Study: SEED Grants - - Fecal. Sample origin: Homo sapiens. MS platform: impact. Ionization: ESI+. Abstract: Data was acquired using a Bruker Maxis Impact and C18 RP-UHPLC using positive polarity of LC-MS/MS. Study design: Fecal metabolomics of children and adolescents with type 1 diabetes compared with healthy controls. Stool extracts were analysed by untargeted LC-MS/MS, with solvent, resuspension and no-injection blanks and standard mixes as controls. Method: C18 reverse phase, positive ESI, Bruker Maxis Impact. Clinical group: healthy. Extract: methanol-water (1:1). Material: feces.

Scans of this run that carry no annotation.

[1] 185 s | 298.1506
- W (0-4%): 139.023, 150.093, 199.066, 211.147
- M (4-15%): 146.061, 147.070, 152.053, 180.050, 182.061, 193.138, 206.066, 217.077, 225.081, 226.076, 235.086, 261.162, 263.055, 279.172, 281.065, 296.158
- S (15-50%): 181.057
- Vs (50-100%): 224.077

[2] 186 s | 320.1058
- M (4-15%): 144.081, 189.094
- S (15-50%): 107.050, 116.987, 131.087, 134.998, 153.070, 154.124, 158.999, 159.087, 177.009, 181.052, 181.089, 187.078, 205.089, 217.080, 219.104, 235.088, 249.116, 301.156
- Vs (50-100%): 98.977, 167.073

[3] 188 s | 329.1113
- M (4-15%): 105.035, 181.088
- S (15-50%): 107.051, 116.987, 134.999, 149.061, 158.998, 159.082, 177.008, 181.054, 187.078, 189.095, 203.064, 205.086, 211.146, 219.102, 249.117, 267.162, 327.184, 327.229
- Vs (50-100%): 98.977, 167.071

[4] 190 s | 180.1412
- M (4-15%): 79.057, 93.047, 109.081, 121.077, 123.091, 136.080, 137.082, 138.066, 142.033, 147.034, 151.039, 156.977, 171.036
- S (15-50%): 91.055, 94.054, 95.074, 135.093, 139.017, 174.986, 180.141
- Vs (50-100%): 122.085, 123.069

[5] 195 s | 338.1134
- S (15-50%): 197.017, 209.049, 215.027, 220.110, 221.130, 247.090, 319.157, 321.063
- Vs (50-100%): 98.977, 167.074, 181.053, 187.079, 223.097, 229.042, 249.115, 293.068, 304.196, 319.207, 321.224, 322.204, 336.186, 338.112

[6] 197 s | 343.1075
- W (0-4%): 95.051, 97.030, 125.061, 130.125, 133.034, 151.042, 167.073, 193.137, 201.057, 225.111, 323.191
- M (4-15%): 105.037, 140.049, 153.057, 155.075, 163.078, 171.068, 182.057, 211.148, 274.122, 341.200
- Vs (50-100%): 181.053

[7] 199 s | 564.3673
- M (4-15%): 123.046, 245.074, 249.114, 562.174
- S (15-50%): 89.061, 151.043, 177.115, 181.054, 247.138, 263.084, 275.132, 293.143, 301.100, 303.091, 307.156, 321.134, 323.151, 337.110, 561.172
- Vs (50-100%): 133.088, 267.161, 319.113

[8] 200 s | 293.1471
- M (4-15%): 107.050, 119.088, 160.081, 181.049, 205.075, 216.029, 245.075, 247.090, 271.137, 275.139, 276.158, 277.196
- S (15-50%): 105.035, 151.074, 160.996, 179.006, 186.091, 258.968, 291.126
- Vs (50-100%): 185.087, 197.015, 215.026

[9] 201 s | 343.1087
- M (4-15%): 121.065, 140.050, 151.042, 153.057, 160.080, 167.073, 182.056, 225.092, 233.075, 248.108, 257.110, 285.106, 303.114, 305.230, 323.241, 341.164, 341.199, 341.245
- S (15-50%): 105.036, 137.062, 163.079
- Vs (50-100%): 181.053

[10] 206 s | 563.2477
- W (0-4%): 264.088, 267.163, 285.136, 321.119
- M (4-15%): 227.063, 245.075, 302.106, 320.117, 563.247
- S (15-50%): 263.086, 301.103
- Vs (50-100%): 319.113

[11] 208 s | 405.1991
- W (0-4%): 105.036, 107.052, 123.047, 175.079, 229.075, 389.204
- M (4-15%): 131.053, 133.068, 135.084, 161.063, 163.080, 168.077, 181.057, 181.092, 193.088, 219.106, 233.099, 240.091, 247.093, 403.229, 405.204
- Vs (50-100%): 167.074

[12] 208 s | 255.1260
- M (4-15%): 95.063, 107.051, 137.109, 139.126, 148.079, 151.126, 152.056, 153.142, 164.057, 166.036, 167.122, 180.052, 181.137, 182.064, 234.955, 236.189
- S (15-50%): 138.119, 140.032, 207.191, 253.197
- Vs (50-100%): 181.060, 235.186
